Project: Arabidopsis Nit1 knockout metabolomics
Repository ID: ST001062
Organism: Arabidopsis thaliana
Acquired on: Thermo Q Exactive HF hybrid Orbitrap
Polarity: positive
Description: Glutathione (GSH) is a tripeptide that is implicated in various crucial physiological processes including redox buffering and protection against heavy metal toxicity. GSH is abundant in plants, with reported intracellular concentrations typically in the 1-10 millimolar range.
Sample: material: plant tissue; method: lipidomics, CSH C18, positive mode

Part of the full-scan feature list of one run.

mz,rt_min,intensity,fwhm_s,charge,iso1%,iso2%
784.4769,1.60,5.6e5,3,1,53,14
284.3314,1.62,5.9e5,3,1,25,-
321.2404,1.62,4.5e5,5,1,25,-
149.0235,1.63,4.3e6,6,-,-,-
702.4716,1.63,2.9e6,4,1,41,9
375.3221,1.63,1.8e6,2,1,22,-
299.2583,1.63,1.2e6,5,1,22,-
172.1334,1.63,1.0e6,3,1,9,-
352.2462,1.63,6.6e5,3,1,16,-
344.3163,1.63,5.3e5,5,-,-,-
634.4084,1.63,5.2e5,3,1,37,-
188.1282,1.63,5.2e5,2,-,-,-
422.3115,1.64,1.2e6,7,1,24,-
671.2726,1.64,7.1e5,3,1,64,29
450.3429,1.64,5.2e5,6,1,26,-
428.2704,1.64,4.6e5,7,-,-,-
654.4351,1.65,6.0e5,3,1,35,6
375.2685,1.66,2.4e6,3,1,30,5
427.2670,1.66,1.8e6,7,-,-,-
314.2692,1.66,7.5e5,3,-,-,-
393.2792,1.67,4.4e6,3,1,30,5
532.4002,1.67,6.8e5,3,1,32,-
560.4316,1.67,4.9e5,3,1,45,-
497.3631,1.67,4.3e5,3,1,43,-
375.2511,1.68,4.3e6,2,1,21,3
402.3582,1.68,6.7e5,3,1,24,20
370.2955,1.69,1.1e6,3,1,24,-
353.2688,1.69,6.2e5,3,1,20,-
149.0235,1.69,4.3e6,5,-,-,-
692.4506,1.69,1.3e6,3,1,37,8
660.4244,1.70,1.9e6,3,1,39,9
682.4066,1.70,5.1e5,3,1,36,-
127.5864,1.72,7.3e5,3,-,-,-
590.2967,1.72,6.3e5,4,1,27,34
548.3119,1.72,6.2e5,2,1,19,-
600.3262,1.72,5.9e5,3,1,34,-
614.4846,1.72,5.9e5,4,1,31,-
127.5894,1.72,4.6e5,3,-,-,-
163.1330,1.72,1.4e6,51,-,-,-
530.3487,1.74,6.1e5,3,1,36,-
485.2902,1.74,5.4e5,4,1,27,-
174.1279,1.75,4.3e6,3,1,13,-
372.3474,1.75,8.0e5,3,1,25,-
718.4666,1.76,7.4e5,4,1,39,11
674.4401,1.78,1.0e6,6,1,39,-
786.4923,1.79,9.7e5,3,1,45,-
149.0235,1.80,4.2e6,3,-,-,-
427.2669,1.80,1.3e6,3,-,-,-
331.1906,1.83,4.3e6,3,1,21,3
376.2485,1.83,1.6e6,3,1,24,-
353.1726,1.83,1.5e6,3,1,21,-
251.0469,1.84,2.7e6,3,1,13,-
408.2300,1.84,8.9e5,3,1,25,-
363.1722,1.84,8.0e5,3,1,23,-
375.2686,1.86,5.3e5,4,1,34,-
812.5084,1.87,1.1e6,3,1,58,14
523.2463,1.88,2.2e6,3,1,37,9
336.3262,1.88,8.0e5,3,1,21,-
700.4556,1.88,5.4e5,6,-,-,-
292.2847,1.88,5.0e5,2,1,19,-
529.3277,1.89,1.5e6,3,-,-,-
572.3954,1.89,1.3e6,3,1,56,16
337.2012,1.89,1.2e6,3,1,21,-
435.2895,1.89,7.9e5,4,1,35,-
666.4348,1.89,7.8e5,3,1,48,-
275.2584,1.89,7.7e5,3,1,19,-
553.3277,1.89,7.0e5,2,1,34,-
125.5766,1.89,4.4e5,3,-,-,-
770.4610,1.94,7.6e5,3,1,44,14
579.3663,1.96,2.1e6,3,1,36,7
574.4109,1.96,1.8e6,3,1,40,8
602.4438,1.96,1.3e6,3,1,35,7
479.3519,1.96,5.7e5,3,1,32,-
672.5266,1.97,7.6e5,4,1,35,10
141.0005,1.99,3.1e6,9,-,-,-
485.2902,1.99,1.4e6,3,1,30,6
285.2215,1.99,7.7e5,3,1,20,-
352.3212,1.99,7.5e5,4,1,25,-
786.4924,2.00,9.1e5,3,1,45,10
149.0235,2.01,4.3e6,2,-,-,-
303.2321,2.01,5.4e5,4,1,22,-
350.3268,2.02,2.7e6,6,1,23,3
333.3001,2.02,8.4e5,5,1,21,-
334.3319,2.02,5.2e5,6,1,18,-
639.4051,2.02,4.2e5,15,-,-,-
289.2739,2.03,1.9e6,5,1,21,-
306.3005,2.03,1.8e6,6,1,19,-
439.3575,2.03,8.9e5,3,1,31,-
377.2663,2.03,4.6e5,3,1,19,-
259.2059,2.04,3.2e6,3,1,21,-
756.4451,2.04,6.0e5,3,1,48,-
678.4721,2.06,5.2e5,3,1,39,-
704.4871,2.06,4.7e6,3,1,42,10
726.4689,2.06,4.6e5,3,1,37,-
437.3418,2.06,4.5e5,3,1,34,-
530.3482,2.07,1.3e6,3,1,29,-
507.2721,2.07,1.1e6,3,1,35,-
502.3166,2.07,8.0e5,3,1,30,-
618.4244,2.07,5.3e5,14,1,48,-
485.2901,2.08,7.5e5,3,1,30,6
300.2899,2.10,6.7e5,3,1,17,-
479.3525,2.11,2.1e6,3,1,38,5
537.3557,2.11,2.0e6,3,1,33,7
255.2320,2.11,1.1e6,3,1,18,-
524.3716,2.11,9.2e5,3,1,31,-
560.4321,2.11,6.2e5,2,1,29,-
623.4078,2.12,3.3e6,7,1,44,11
377.2665,2.14,4.5e6,2,1,23,-
372.3111,2.15,7.7e5,3,1,25,-
360.3628,2.15,4.4e5,2,1,27,-
684.4220,2.16,1.6e6,3,1,39,11
306.3005,2.16,1.2e6,4,1,22,-
706.4040,2.16,8.1e5,3,1,34,-
289.2740,2.17,1.2e6,3,1,20,-
565.4047,2.18,2.9e6,4,1,46,10
181.1224,2.18,1.4e6,4,1,13,-
214.0740,2.20,4.5e5,24,-,-,-
507.2721,2.21,6.8e5,6,-,-,-
485.2900,2.21,4.5e5,6,1,32,-
730.5687,2.23,1.4e6,5,1,38,9
720.4821,2.23,1.2e6,5,1,40,-
163.1330,2.24,1.4e6,6,-,-,-
581.3995,2.25,6.7e5,3,1,52,-
650.4399,2.26,9.3e5,5,1,36,-
526.4320,2.26,4.3e5,3,1,28,-
482.4056,2.27,4.9e5,3,1,25,-
623.4077,2.28,3.3e6,4,1,48,11
646.4841,2.28,4.6e5,4,1,55,-
181.1224,2.29,3.0e6,4,1,11,-
438.3794,2.29,6.3e5,3,1,24,-
600.4176,2.30,4.8e6,5,-,-,-
256.2637,2.30,3.3e6,3,1,15,-
801.4769,2.30,9.0e5,3,1,47,15
394.3532,2.30,7.7e5,4,1,26,-
427.3035,2.30,6.0e5,3,1,28,-
690.4351,2.30,5.6e5,4,1,41,-
350.3268,2.30,7.7e5,3,1,22,-
678.4352,2.31,1.7e6,3,1,40,8
814.5239,2.31,1.6e6,3,1,48,19
569.4032,2.31,1.1e6,3,1,33,8
702.4718,2.31,1.1e6,8,1,42,-
507.2723,2.31,8.8e5,3,1,34,-
387.2798,2.31,8.8e5,3,1,27,-
529.4106,2.31,5.7e5,2,1,29,-
700.4176,2.31,5.2e5,3,1,41,7
485.2902,2.31,5.1e5,3,1,27,-
410.2629,2.31,4.6e5,3,1,29,-
420.3322,2.33,5.9e5,2,1,22,-
324.3628,2.34,7.8e5,3,1,21,-
312.3628,2.38,1.2e6,3,1,16,-
424.2640,2.38,1.5e6,3,1,30,-
563.2662,2.39,7.5e5,4,1,41,6
799.4615,2.39,6.2e5,3,-,-,-
681.3671,2.39,6.2e5,3,1,36,33
283.2060,2.39,5.6e5,3,2,49,-
181.1225,2.40,3.2e6,3,1,14,-
297.2792,2.40,1.8e6,3,1,20,-
599.4105,2.40,1.7e6,4,-,-,-
617.4208,2.40,1.0e6,5,-,-,-
354.3371,2.40,5.9e5,2,-,-,-
923.6170,2.40,5.3e5,3,2,145,-
150.3534,2.40,4.9e5,3,-,-,-
772.4771,2.41,2.3e6,3,1,42,11
270.3158,2.41,2.1e6,3,1,22,-
794.4593,2.41,6.6e5,3,1,54,-
822.4904,2.41,2.1e6,3,1,52,12
497.3632,2.43,1.6e6,2,1,31,6
453.3556,2.43,1.6e6,2,1,26,-
413.3630,2.43,1.4e6,3,1,26,-
433.3106,2.44,6.3e5,2,1,28,-
660.4247,2.44,5.9e5,7,-,-,-
415.3000,2.44,2.4e6,3,1,31,-
163.1330,2.46,1.4e6,25,-,-,-
301.1413,2.47,2.3e6,10,1,18,-
430.3897,2.48,6.1e5,3,1,31,-
680.4875,2.49,3.6e6,3,1,40,11
282.2795,2.50,4.6e5,3,1,21,-
788.6106,2.50,2.1e6,4,1,41,11
738.4270,2.50,1.4e6,2,1,47,15
681.3439,2.50,1.0e6,2,-,-,-
700.3155,2.50,7.8e5,2,1,39,-
163.5801,2.50,5.3e5,2,-,-,-
758.4613,2.51,2.0e6,3,1,48,15
513.3581,2.52,1.7e6,3,1,37,9
565.4049,2.53,1.1e6,4,1,48,-
535.3401,2.53,6.7e5,3,1,38,-
848.5063,2.54,7.6e5,4,1,56,13
270.2795,2.55,7.3e5,3,1,20,-
400.3791,2.56,1.1e6,3,1,27,-
399.3950,2.56,7.1e5,6,1,27,-
354.3370,2.57,2.5e6,3,1,28,-
336.3264,2.57,1.1e6,3,1,24,-
421.2544,2.57,6.9e5,5,1,22,-
683.5444,2.57,2.2e6,3,1,48,10
376.3191,2.57,1.4e6,3,1,26,-
369.2405,2.57,4.8e5,4,1,20,-
481.3682,2.58,1.0e6,2,1,42,-
745.5151,2.58,7.8e5,3,1,46,14
140.0684,2.58,7.4e5,4,-,-,-
421.3471,2.58,6.8e5,2,1,33,-
521.3607,2.58,6.3e5,2,1,29,-
239.2370,2.58,5.1e5,3,-,-,-
313.2740,2.59,2.4e6,3,1,20,-
802.5236,2.59,1.1e6,3,1,43,29
660.4221,2.60,3.1e6,3,1,32,7
593.2767,2.60,1.6e6,3,1,50,11
706.5028,2.60,5.6e5,5,1,54,8
682.4040,2.60,9.4e5,4,1,42,-
768.4813,2.60,4.4e5,3,1,41,-
415.2370,2.61,5.8e5,5,1,25,-
679.4192,2.62,2.8e6,3,1,42,12
674.4642,2.62,2.0e6,3,1,42,8
1064.0953,2.62,5.4e5,21,1,31,-
806.4589,2.63,2.9e6,3,1,45,11
150.3535,2.63,1.3e6,2,-,-,-
150.3574,2.63,8.8e5,2,-,-,-
285.2216,2.63,7.8e5,4,1,20,-
639.4039,2.63,7.1e5,5,1,61,27
799.4619,2.63,5.7e5,2,1,45,-
150.6043,2.63,5.6e5,2,-,-,-
695.3931,2.63,5.5e5,2,-,-,-
801.4763,2.63,5.0e5,3,1,45,-
491.3519,2.63,4.7e5,2,1,32,-
828.4409,2.63,1.2e6,3,1,48,13
146.0636,2.63,4.3e5,10,-,-,-
696.4821,2.65,1.1e6,4,1,37,15
783.4659,2.67,4.3e5,2,-,-,-
282.2219,2.70,7.8e5,2,1,23,-
419.2772,2.71,5.4e5,3,1,25,-
790.5238,2.74,7.2e5,3,1,49,14
676.4171,2.75,1.1e6,3,1,34,-
666.4351,2.75,8.0e5,3,1,40,6
698.3991,2.75,4.6e5,3,1,45,-
654.4351,2.76,3.2e6,3,1,36,9
623.4079,2.76,2.8e6,5,1,40,11
846.6525,2.76,2.0e6,4,1,49,13
432.3429,2.76,1.3e6,4,2,54,-
565.4047,2.76,8.7e5,11,1,43,-
646.4847,2.76,6.4e5,4,1,50,13
181.1224,2.76,6.0e5,7,1,18,-
379.2824,2.77,8.1e5,4,1,19,-
678.4716,2.78,6.4e5,5,1,45,14
440.4102,2.79,4.9e5,3,1,36,-
599.4105,2.82,3.9e6,2,-,-,-
270.2431,2.83,4.5e6,2,1,18,-
748.4770,2.83,3.9e6,3,1,46,13
244.1911,2.83,1.7e6,2,1,16,-
770.4591,2.83,1.3e6,3,1,36,17
473.4321,2.83,1.1e6,2,1,35,-
227.2121,2.83,1.1e6,2,1,12,-
430.3646,2.83,9.7e5,2,1,35,-
250.1781,2.83,8.8e5,2,1,17,-
209.1540,2.83,8.3e5,2,1,14,-
193.1590,2.83,6.9e5,2,1,15,-
208.1700,2.83,1.1e6,2,-,-,-
211.1697,2.83,6.6e5,2,1,14,-
792.4409,2.83,6.6e5,3,1,33,13
424.2830,2.83,5.5e5,2,1,25,-
441.3008,2.83,5.0e5,4,1,32,-
191.1432,2.83,4.6e5,2,-,-,-
284.2951,2.86,5.6e5,2,-,-,-
379.2823,2.86,4.8e6,4,1,24,3
567.4206,2.86,9.2e5,3,1,40,-
565.4046,2.86,4.3e5,3,1,47,-
776.5081,2.88,1.3e6,2,1,39,18
374.3269,2.88,8.1e5,4,1,21,-
357.3003,2.88,6.9e5,3,1,26,-
150.3535,2.88,5.4e5,3,-,-,-
258.0978,2.88,5.3e5,167,-,-,-
636.4245,2.89,1.4e6,4,1,38,10
824.5453,2.89,1.4e6,3,1,44,14
787.4887,2.89,6.8e5,4,-,-,-
658.4066,2.89,4.6e5,4,1,38,-
623.4080,2.91,2.6e6,3,1,45,12
325.2208,2.91,6.9e5,21,-,-,-
583.4373,2.91,6.7e5,4,1,43,-
670.5110,2.91,6.4e5,2,1,32,-
745.4900,2.91,5.2e5,4,1,59,-
801.4776,2.92,2.4e6,4,1,50,14
796.5208,2.92,1.4e6,4,1,48,17
435.3259,2.92,4.6e5,2,-,-,-
802.5241,2.93,1.5e6,3,1,46,16
760.4770,2.93,6.2e5,2,1,45,-
626.4844,2.93,5.3e5,2,1,46,-
461.3640,2.95,4.3e6,3,2,55,-
904.6944,2.95,2.7e6,3,1,54,14
523.3246,2.95,1.0e6,2,1,26,-
326.3057,2.95,9.6e5,2,1,16,-
546.4010,2.95,7.5e5,2,1,34,-
582.4582,2.95,7.2e5,2,-,-,-
734.4617,2.95,6.5e5,2,1,48,-
479.3519,2.95,4.8e5,2,1,33,-
518.3694,2.96,4.5e6,2,1,27,6
439.3577,2.96,8.6e5,3,1,34,-
452.8506,2.96,5.0e5,3,2,44,-
283.2634,2.96,2.4e6,2,1,20,-
850.5216,2.96,2.3e6,3,1,45,12
794.5345,2.96,1.4e6,4,1,43,-
778.5109,2.96,1.1e6,3,1,44,-
300.2899,2.96,7.4e5,2,-,-,-
150.3535,2.96,7.0e5,2,-,-,-
538.4320,2.96,5.2e5,2,-,-,-
150.3574,2.96,4.5e5,2,-,-,-
270.2431,2.97,4.3e6,2,1,20,-
430.3643,2.97,1.2e6,2,1,22,-
473.4318,2.97,1.1e6,2,1,33,-
193.1589,2.97,1.0e6,2,-,-,-
211.1696,2.97,9.9e5,2,1,13,-
209.1540,2.97,9.1e5,2,-,-,-
227.2120,2.97,9.1e5,2,-,-,-
175.1483,2.97,5.8e5,2,-,-,-
208.1700,2.98,9.8e5,2,-,-,-
310.3109,2.98,8.5e5,2,1,21,-
250.1780,2.98,6.1e5,3,-,-,-
1154.0040,2.99,3.1e6,2,3,182,-
810.5291,2.99,1.3e6,4,1,45,-
1161.3300,2.99,5.1e5,2,3,148,-
611.4678,2.99,5.0e5,4,1,27,-
345.3004,3.00,3.8e6,2,1,27,-
362.3269,3.00,3.2e6,2,1,21,-
975.5657,3.00,1.0e6,6,1,58,20
327.2898,3.00,9.7e5,2,-,-,-
991.5616,3.00,8.9e5,5,1,54,-
986.6064,3.00,6.0e5,4,1,66,27
724.4406,3.00,5.2e5,2,1,37,-
801.4775,3.01,2.6e6,4,1,47,13
796.5208,3.01,1.6e6,2,1,43,15
792.5188,3.01,1.1e6,2,1,47,-
711.5762,3.01,1.0e6,2,1,41,-
435.2701,3.01,7.8e5,2,1,29,-
555.3148,3.01,1.3e6,3,1,30,9
284.2951,3.01,8.2e5,2,1,21,-
550.3594,3.02,1.5e6,6,1,39,-
544.3642,3.02,5.3e5,2,-,-,-
783.4667,3.03,4.4e6,2,1,53,-
830.4569,3.03,1.4e6,3,1,52,12
778.5111,3.03,8.4e5,2,1,50,-
845.5038,3.03,8.1e5,2,1,41,-
973.5507,3.04,1.2e6,2,1,56,-
736.4769,3.04,8.3e5,2,-,-,-
715.4037,3.04,5.4e5,2,1,57,-
591.4266,3.04,4.5e5,2,1,34,-
748.4762,3.05,9.5e5,2,1,39,-
439.3575,3.06,4.5e5,3,1,31,-
600.4173,3.07,3.7e6,3,-,-,-
599.4101,3.07,1.7e6,4,-,-,-
918.6617,3.07,1.5e6,2,2,131,-
181.1224,3.07,1.3e6,2,-,-,-
796.5524,3.07,1.1e6,2,1,53,-
150.3535,3.07,1.0e6,2,-,-,-
491.3533,3.07,7.7e5,2,1,34,-
522.4003,3.07,7.4e5,3,1,31,-
150.3574,3.07,7.1e5,2,-,-,-
826.5612,3.07,6.6e5,5,1,58,-
457.3684,3.07,5.9e5,2,1,41,-
150.6044,3.07,4.5e5,2,-,-,-
796.5158,3.08,1.2e6,3,1,50,18
567.4205,3.08,1.0e6,2,-,-,-
467.2795,3.08,7.6e5,2,1,40,-
466.4107,3.08,4.4e5,3,-,-,-
397.3469,3.08,4.2e5,5,1,42,-
1076.9007,3.08,4.3e6,2,3,181,-
962.7362,3.08,4.0e6,3,1,52,18
1059.8458,3.08,9.9e5,7,1,39,-
1082.5717,3.08,9.3e5,3,3,171,-
1084.2318,3.08,8.5e5,2,3,141,-
1059.5915,3.08,5.8e5,3,2,165,-
395.2770,3.08,4.5e5,2,-,-,-
311.2372,3.09,3.1e6,2,1,24,-
780.5267,3.09,2.8e6,2,1,54,16
854.5552,3.09,1.3e6,4,1,51,15
583.4372,3.09,1.3e6,3,1,39,-
607.2924,3.09,6.9e5,2,1,37,-
814.5592,3.09,6.2e5,6,1,51,-
481.8713,3.09,5.7e5,2,2,53,-
422.3844,3.09,4.9e5,2,-,-,-
745.4891,3.09,4.4e5,2,-,-,-
450.3794,3.10,1.2e6,3,1,27,-
352.3940,3.10,1.2e6,3,1,35,-
214.1056,3.10,4.3e5,23,-,-,-
455.3348,3.11,4.2e6,3,1,26,-
379.2635,3.11,2.0e6,3,1,29,-
363.2685,3.11,7.4e5,2,1,33,-
301.1413,3.12,3.2e6,4,1,21,-
437.3418,3.12,2.2e6,2,1,33,-
477.3345,3.12,5.0e5,2,-,-,-
188.0551,3.12,4.4e5,34,-,-,-
1060.3472,3.13,9.2e5,10,-,-,-
242.1208,3.13,5.4e5,168,-,-,-
440.7888,3.13,4.5e5,3,2,66,-
441.3942,3.13,3.8e6,2,1,29,-
481.3867,3.13,2.6e6,2,1,31,-
341.2690,3.13,7.6e5,2,-,-,-
420.3686,3.13,5.3e5,4,1,33,-
489.2806,3.14,1.6e6,4,1,29,-
403.3424,3.14,4.6e5,4,1,26,-
479.2515,3.15,1.9e6,3,1,26,30
567.4206,3.15,1.1e6,4,1,54,-
754.4660,3.15,1.0e6,2,-,-,-
812.5060,3.15,7.5e5,2,-,-,-
